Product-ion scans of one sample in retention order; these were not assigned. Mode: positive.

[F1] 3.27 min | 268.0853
# > 50 %
245.070; 227.059
# 15–50 %
263.080
# ≤ 15 %
209.049; 171.033; 100.074; 99.863; 81.908; 62.971; 66.898; 104.056

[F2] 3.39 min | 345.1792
# > 50 %
327.168; 345.178
# 15–50 %
190.084
# ≤ 15 %
178.084; 328.174; 202.083; 327.204; 149.810; 147.081; 121.102; 73.073

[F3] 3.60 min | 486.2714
# > 50 %
361.187
# 15–50 %
486.271
# ≤ 15 %
349.141; 360.203; 362.190; 326.714; 136.925; 134.114; 151.976; 118.834; 181.913; 209.895

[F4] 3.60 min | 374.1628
# > 50 %
170.060
# 15–50 %
275.164; 229.159
# ≤ 15 %
171.064; 215.083; 333.063; 302.952; 255.776; 123.044; 147.155

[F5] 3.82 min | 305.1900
# > 50 %
180.102
# ≤ 15 %
177.055; 269.192; 181.106; 90.977; 138.091; 95.086; 126.091; 121.101; 67.055; 166.086; 290.939; 133.102; 99.887

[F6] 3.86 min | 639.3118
# > 50 %
345.156; 224.066; 212.066
# 15–50 %
389.145; 514.230
# ≤ 15 %
470.236; 639.313; 346.158; 515.235; 337.151; 341.687; 225.070; 332.238; 86.947; 201.109

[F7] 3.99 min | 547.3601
# > 50 %
547.361
# ≤ 15 %
337.726; 504.266; 265.258; 79.054; 64.987

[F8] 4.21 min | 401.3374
# > 50 %
401.341; 72.081
# 15–50 %
366.301; 383.328; 107.086
# ≤ 15 %
125.096; 121.101; 95.086; 79.054; 159.081; 149.096; 137.096; 365.318; 348.290; 109.101; 145.101; 137.909; 177.089; 73.065; 111.925; 151.821; 70.065

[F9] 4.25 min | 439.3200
# > 50 %
439.315
# 15–50 %
59.050; 131.070
# ≤ 15 %
95.086; 119.086; 133.101; 145.102; 81.070; 421.311; 159.117; 131.086; 357.201; 105.070; 185.133; 169.191; 213.234; 117.091; 109.956; 67.009; 120.036

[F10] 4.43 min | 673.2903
# > 50 %
180.102; 381.112
# ≤ 15 %
305.186; 299.137; 382.114; 624.964

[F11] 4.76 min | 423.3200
# > 50 %
423.320
# ≤ 15 %
95.086; 159.117; 161.132; 133.102; 173.133; 81.070; 93.070; 107.086; 145.101; 121.101; 137.133; 119.086; 78.101; 238.113; 135.117; 221.203; 67.892

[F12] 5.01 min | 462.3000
# > 50 %
75.027
# 15–50 %
92.053
# ≤ 15 %
462.306; 414.300; 444.296; 335.236; 119.086; 109.101; 145.101; 107.086; 133.101; 93.070; 133.896; 135.118; 257.765; 190.818

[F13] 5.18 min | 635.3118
# > 50 %
349.144
# 15–50 %
367.154; 224.060
# ≤ 15 %
331.135; 510.227; 350.146; 385.144; 456.216; 206.051; 437.938; 181.999; 272.979

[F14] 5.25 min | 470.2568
# > 50 %
447.242
# 15–50 %
429.232
# ≤ 15 %
448.246

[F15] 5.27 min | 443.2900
# > 50 %
443.288
# 15–50 %
88.039; 91.055; 81.070; 67.055; 95.086
# ≤ 15 %
131.086; 105.070; 117.070; 119.086; 93.070; 129.070; 143.086; 79.055; 213.165; 109.102; 133.101; 167.086; 121.101; 169.101; 171.118; 181.102; 157.102; 135.117; 141.070; 69.070; 161.133; 155.086; 195.117; 123.044; 145.101; 107.086; 149.096; 323.203; 193.102; 173.132

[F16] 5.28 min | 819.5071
# > 50 %
447.241
# 15–50 %
429.231
# ≤ 15 %
448.248; 549.886; 180.122; 275.703; 242.258; 159.929; 186.200

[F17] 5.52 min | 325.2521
# > 50 %
325.249; 147.117
# 15–50 %
145.101; 307.241
# ≤ 15 %
107.086; 215.180; 95.086; 105.070; 159.117; 213.164; 161.133; 197.133; 119.085; 211.148; 199.148; 255.212; 109.101; 165.127; 67.055; 81.070; 187.149; 91.055; 133.101; 201.164; 121.101; 93.070; 171.116; 293.209; 129.921; 149.133; 270.713; 148.120; 175.149

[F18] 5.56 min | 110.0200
# > 50 %
87.004
# ≤ 15 %
67.055; 77.999; 88.004; 96.009; 81.070; 97.010

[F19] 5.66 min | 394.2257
# > 50 %
353.200
# 15–50 %
335.189; 371.210
# ≤ 15 %
354.204; 336.194; 372.215

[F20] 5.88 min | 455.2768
# > 50 %
455.273
# ≤ 15 %
81.070; 173.133; 95.086; 133.100; 159.116; 137.097; 175.148; 121.101; 93.070; 60.086; 142.824; 153.899

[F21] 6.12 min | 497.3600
# > 50 %
497.364; 184.074
# ≤ 15 %
252.262; 162.880; 55.049

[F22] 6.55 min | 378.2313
# > 50 %
337.205; 355.216
# 15–50 %
319.195
# ≤ 15 %
243.091; 338.210; 356.220; 320.198; 261.102

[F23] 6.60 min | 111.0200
# > 50 %
88.004; 87.004
# 15–50 %
97.010; 89.002
# ≤ 15 %
69.070; 77.999; 98.007; 96.009; 55.055; 106.015; 100.012

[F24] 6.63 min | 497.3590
# > 50 %
345.241
# 15–50 %
475.390; 226.085; 73.094; 72.875

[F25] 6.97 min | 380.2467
# > 50 %
339.221
# 15–50 %
321.210; 357.232
# ≤ 15 %
340.225; 339.185; 80.948; 189.005; 185.010; 174.991; 358.236; 203.023; 320.207

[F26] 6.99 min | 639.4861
# > 50 %
339.221; 357.231
# 15–50 %
321.212
# ≤ 15 %
639.484; 511.558; 323.009; 405.342; 365.692; 170.957; 51.923

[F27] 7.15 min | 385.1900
# > 50 %
343.223
# 15–50 %
317.207; 344.226
# ≤ 15 %
62.982; 151.075

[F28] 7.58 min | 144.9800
# > 50 %
121.966
# 15–50 %
62.930
# ≤ 15 %
103.956; 144.982

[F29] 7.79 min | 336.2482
# > 50 %
64.978; 90.977
# 15–50 %
336.248
# ≤ 15 %
282.073; 58.968

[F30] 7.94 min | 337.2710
# > 50 %
337.271
# 15–50 %
64.978
# ≤ 15 %
90.977; 80.948; 220.871; 185.817; 149.131; 161.830; 117.883

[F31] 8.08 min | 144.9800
# > 50 %
121.966
# 15–50 %
62.930
# ≤ 15 %
103.956; 144.982

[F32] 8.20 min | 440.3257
# > 50 %
440.326
# 15–50 %
158.034
# ≤ 15 %
305.282; 90.977; 160.049; 350.307

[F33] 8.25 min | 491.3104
# > 50 %
491.311
# 15–50 %
341.243; 90.977
# ≤ 15 %
116.143; 141.074; 126.861

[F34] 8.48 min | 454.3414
# > 50 %
454.342
# 15–50 %
172.050
# ≤ 15 %
305.281; 213.089; 346.990; 441.852; 351.163; 137.823; 166.873; 68.892

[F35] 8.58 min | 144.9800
# > 50 %
121.966
# 15–50 %
62.930
# ≤ 15 %
103.956; 144.982

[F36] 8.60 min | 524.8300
# > 50 %
184.889; 252.877
# 15–50 %
320.863
# ≤ 15 %
402.994; 380.092

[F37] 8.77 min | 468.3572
# > 50 %
468.357
# ≤ 15 %
186.065; 305.281; 240.288; 184.889; 57.893

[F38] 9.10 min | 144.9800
# > 50 %
121.966
# 15–50 %
62.929
# ≤ 15 %
103.956; 144.982

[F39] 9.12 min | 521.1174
# > 50 %
299.061; 223.064; 225.044
# ≤ 15 %
281.052; 91.058; 167.057; 80.948; 100.009; 88.976; 204.248; 51.065; 69.930; 50.927; 50.920

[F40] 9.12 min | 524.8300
# > 50 %
184.889
# 15–50 %
252.877; 320.865
# ≤ 15 %
185.889; 62.889; 100.977

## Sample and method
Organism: Rattus norvegicus
MS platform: Q Exactive
Preparation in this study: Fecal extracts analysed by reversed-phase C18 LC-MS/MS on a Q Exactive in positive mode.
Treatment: control diet
Material: feces
Study: ONR Primary - Rat - fecal
MassIVE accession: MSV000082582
